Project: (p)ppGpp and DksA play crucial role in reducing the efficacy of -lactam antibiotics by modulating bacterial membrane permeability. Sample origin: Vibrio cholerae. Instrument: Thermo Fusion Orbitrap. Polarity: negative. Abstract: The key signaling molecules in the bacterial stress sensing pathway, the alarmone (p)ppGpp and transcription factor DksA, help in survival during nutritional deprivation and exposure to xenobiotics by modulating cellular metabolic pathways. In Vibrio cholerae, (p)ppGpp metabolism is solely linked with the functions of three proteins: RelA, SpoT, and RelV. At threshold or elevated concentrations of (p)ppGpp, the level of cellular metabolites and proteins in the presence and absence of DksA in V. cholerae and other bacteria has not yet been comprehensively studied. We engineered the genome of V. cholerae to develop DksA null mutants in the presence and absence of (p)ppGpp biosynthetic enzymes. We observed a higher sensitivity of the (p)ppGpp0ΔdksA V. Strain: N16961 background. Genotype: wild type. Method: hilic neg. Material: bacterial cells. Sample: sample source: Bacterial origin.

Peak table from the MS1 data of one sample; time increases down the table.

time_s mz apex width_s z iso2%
182 243.0063 6.3e3 28 - -
182 300.7491 6.3e3 11 - -
182 219.0776 6.0e3 14 - -
182 267.2332 5.9e3 25 - -
182 134.9255 5.4e3 12 - -
184 135.8947 5.0e4 12 - -
184 167.0210 4.4e4 12 - -
184 119.0168 2.0e4 20 - -
184 375.1312 1.7e4 25 - -
184 293.0660 1.7e4 16 - -
184 220.0828 1.3e4 11 - -
184 279.2331 1.2e4 154 - -
184 158.9117 1.0e4 30 - -
184 126.0171 1.0e4 32 - -
184 121.9439 1.0e4 9 - -
184 96.0089 9.7e3 43 - -
184 93.0344 8.5e3 135 - -
184 213.1245 6.8e3 14 - -
184 166.8605 6.5e3 12 - -
184 72.0089 6.2e3 20 - -
184 361.7134 5.9e3 30 - -
184 200.1737 5.8e3 20 - -
186 454.9100 1.3e4 7 - -
186 177.0920 9.3e3 167 - -
186 194.9969 8.6e3 7 - -
186 155.0461 7.9e3 34 - -
186 674.7104 7.8e3 39 - -
186 257.0893 6.7e3 23 - -
186 404.9525 6.3e3 18 - -
186 125.0355 5.9e3 44 - -
186 118.0409 5.7e3 19 - -
186 298.1565 5.6e3 34 - -
188 414.9389 4.7e4 41 - -
188 452.9126 2.6e4 14 - -
188 450.9155 2.4e4 11 - -
188 535.1546 2.1e4 9 - -
188 571.1312 2.0e4 11 - -
188 191.1077 1.8e4 128 - -
188 154.9751 1.3e4 20 - -
188 152.9862 1.1e4 12 - -
